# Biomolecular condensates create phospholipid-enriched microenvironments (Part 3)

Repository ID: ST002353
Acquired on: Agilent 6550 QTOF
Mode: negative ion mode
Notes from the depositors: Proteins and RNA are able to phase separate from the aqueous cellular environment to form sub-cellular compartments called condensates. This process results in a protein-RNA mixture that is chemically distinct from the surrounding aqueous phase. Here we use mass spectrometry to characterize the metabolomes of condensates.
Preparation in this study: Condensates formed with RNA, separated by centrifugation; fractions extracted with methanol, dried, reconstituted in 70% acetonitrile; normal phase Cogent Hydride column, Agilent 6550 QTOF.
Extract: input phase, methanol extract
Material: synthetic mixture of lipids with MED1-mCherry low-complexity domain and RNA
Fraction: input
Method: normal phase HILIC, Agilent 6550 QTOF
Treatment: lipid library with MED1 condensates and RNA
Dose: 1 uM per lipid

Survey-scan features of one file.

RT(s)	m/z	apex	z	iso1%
96	384.950	6.4e4	-	-
97	234.005	2.4e5	-	-
97	190.015	8.0e4	-	-
98	186.967	1.9e6	1	5
98	34.968	5.2e5	-	-
98	326.031	3.8e5	1	21
98	442.008	3.2e5	1	18
98	59.013	3.0e5	-	-
98	36.965	2.7e5	-	-
98	211.012	1.6e5	-	-
98	241.108	1.5e5	-	-
98	190.960	6.3e4	-	-
98	282.041	5.5e4	-	-
98	340.045	4.6e4	-	-
98	522.931	4.0e4	-	-
99	338.963	1.6e6	1	10
99	288.013	2.3e5	-	-
99	342.957	1.0e5	-	-
99	290.011	9.7e4	-	-
100	396.021	1.2e7	1	14
100	548.017	9.5e5	1	20
100	400.015	7.5e5	1	15
100	423.040	6.5e5	-	-
100	360.044	5.6e5	-	-
100	214.989	5.4e5	-	-
100	490.959	2.1e5	-	-
100	216.986	1.7e5	-	-
100	362.040	1.1e5	-	-
100	472.026	9.4e4	1	37
101	603.060	1.2e6	1	24
101	170.083	3.0e5	-	-
101	469.020	1.8e5	-	-
101	607.053	1.5e5	-	-
101	649.052	5.2e4	-	-
102	755.056	2.0e5	-	-
102	426.033	4.6e4	-	-
103	291.086	2.5e7	1	21
103	247.093	1.0e5	-	-
103	273.073	8.7e4	-	-
103	290.100	6.1e4	-	-
103	215.067	4.9e4	-	-
104	305.099	1.0e5	-	-
104	233.078	4.4e4	-	-
107	413.977	5.2e4	-	-
109	571.165	2.0e5	1	33
109	863.256	9.9e4	-	-
110	198.955	6.8e4	-	-
111	330.919	2.6e5	1	26
111	258.921	1.5e5	-	-
111	329.922	6.1e4	-	-
111	276.932	5.3e4	-	-
112	312.909	2.6e5	1	26
112	311.912	6.1e4	-	-
113	165.020	1.3e5	-	-
113	286.912	9.2e4	-	-
113	232.925	5.3e4	-	-
114	336.899	1.1e5	-	-
114	288.909	5.1e4	-	-
115	208.935	2.3e6	-	-
115	210.932	8.8e5	-	-
115	209.935	2.2e5	-	-
115	172.958	1.1e5	-	-
115	211.932	8.0e4	-	-
115	261.014	6.1e4	-	-
115	212.930	5.9e4	-	-
116	369.059	5.6e4	-	-
118	154.966	2.2e5	-	-
118	130.957	9.0e4	-	-
118	351.049	7.5e4	-	-
118	282.041	4.7e4	-	-
118	252.016	4.6e4	-	-
119	138.020	1.1e5	-	-
119	182.023	6.5e4	-	-
119	182.998	4.1e4	-	-
120	342.002	4.8e4	-	-
121	345.150	6.0e4	-	-
122	278.153	6.1e4	-	-
122	168.983	6.0e4	-	-
122	431.220	5.5e4	-	-
123	344.163	6.4e4	-	-
124	242.176	1.6e5	1	16
124	331.919	4.2e4	-	-
125	691.398	7.1e4	-	-
125	198.955	4.9e4	-	-
128	279.039	5.5e4	-	-
129	673.111	5.7e4	-	-
133	92.928	1.6e5	-	-
133	352.213	5.6e4	-	-
136	388.190	6.8e4	-	-
137	94.925	1.1e5	-	-
140	80.966	5.9e5	-	-
140	110.976	3.6e5	-	-
146	571.165	1.8e5	1	32
146	447.134	1.5e5	1	21
146	152.003	8.2e4	-	-
146	154.019	5.2e4	-	-
147	226.040	8.1e4	-	-
147	248.129	4.1e4	-	-
148	483.152	1.8e5	1	27
148	305.024	5.8e4	-	-
149	497.168	1.0e6	1	28
149	384.020	3.1e5	1	16
149	315.041	2.4e5	1	14
149	335.048	1.8e5	1	14
149	184.008	6.8e4	-	-
149	469.136	4.5e4	-	-
150	511.183	8.3e4	1	30
150	249.081	4.2e4	-	-
152	382.006	7.9e4	-	-
152	129.015	4.9e4	-	-
152	427.031	4.7e4	-	-
153	127.017	1.3e5	-	-
155	519.149	1.4e5	1	27
156	403.067	1.0e6	1	13
156	343.996	7.8e5	1	14
156	184.996	7.2e5	1	6
156	192.052	3.1e5	-	-
156	591.058	1.2e5	-	-
156	91.040	1.2e5	-	-
156	182.980	5.7e4	-	-
156	342.007	5.5e4	-	-
156	289.278	5.1e4	-	-
156	163.025	4.4e4	-	-
157	166.985	1.2e5	-	-
157	173.057	7.3e4	-	-
158	417.080	2.4e5	-	-
158	124.992	1.5e5	-	-
158	863.256	9.0e4	-	-
158	739.224	8.3e4	-	-
158	286.970	4.7e4	-	-
158	171.043	4.4e4	-	-
159	188.982	1.8e5	-	-
159	138.985	1.2e5	-	-
159	220.988	8.3e4	-	-
159	130.956	7.7e4	-	-
159	138.020	7.6e4	-	-
159	811.239	6.4e4	-	-
159	238.980	5.1e4	-	-
159	252.997	5.0e4	-	-
159	270.986	4.8e4	-	-
159	213.012	4.5e4	-	-
160	248.081	1.1e6	2	25
160	789.258	3.9e5	1	38
160	241.073	1.9e5	2	27
160	249.080	1.4e5	-	-
160	255.088	9.1e4	-	-
160	775.241	7.6e4	-	-
160	234.064	5.2e4	-	-
161	332.174	5.3e4	-	-
162	119.035	5.9e4	-	-
163	89.025	1.3e5	-	-
163	417.071	6.4e4	-	-
163	103.004	4.5e4	-	-
164	234.005	1.9e5	-	-
174	402.083	9.6e5	1	15
174	424.061	4.4e4	-	-
176	109.992	2.2e5	-	-
177	391.009	4.9e5	1	23
177	194.906	9.1e4	-	-
178	61.988	4.9e4	-	-
181	639.088	6.0e4	-	-
181	346.998	6.0e4	-	-
182	162.983	5.0e4	-	-
183	144.997	8.5e4	-	-
184	105.019	6.9e4	-	-
188	112.986	3.5e5	-	-
202	194.995	8.8e4	-	-
208	68.996	6.8e4	-	-
208	335.043	4.1e4	-	-
214	94.991	3.6e5	-	-
225	125.002	1.3e6	1	2
240	152.987	4.2e5	-	-
244	112.938	1.8e5	-	-
245	405.026	4.0e4	-	-
262	123.044	1.9e5	-	-
263	145.039	1.2e6	-	-
264	292.087	4.6e6	-	-
264	273.073	8.7e4	-	-
274	289.286	6.3e4	-	-
277	194.050	4.4e5	1	10
278	486.139	1.2e5	-	-
282	116.929	1.3e5	-	-
289	145.540	1.3e5	-	-
298	138.971	4.2e4	-	-
316	289.279	4.8e4	-	-
332	152.987	4.3e5	-	-
332	445.074	4.0e4	-	-
349	112.938	8.8e4	-	-
362	138.983	6.8e4	-	-
366	138.971	7.4e4	-	-
375	170.082	4.3e4	-	-
376	289.280	5.0e4	-	-
394	289.274	5.6e4	-	-
397	144.995	6.2e4	-	-
407	292.156	2.4e5	-	-
407	289.270	5.7e4	-	-
410	605.156	3.8e5	1	24
419	289.277	5.5e4	-	-
423	389.048	8.6e4	-	-
430	335.048	1.5e6	1	11
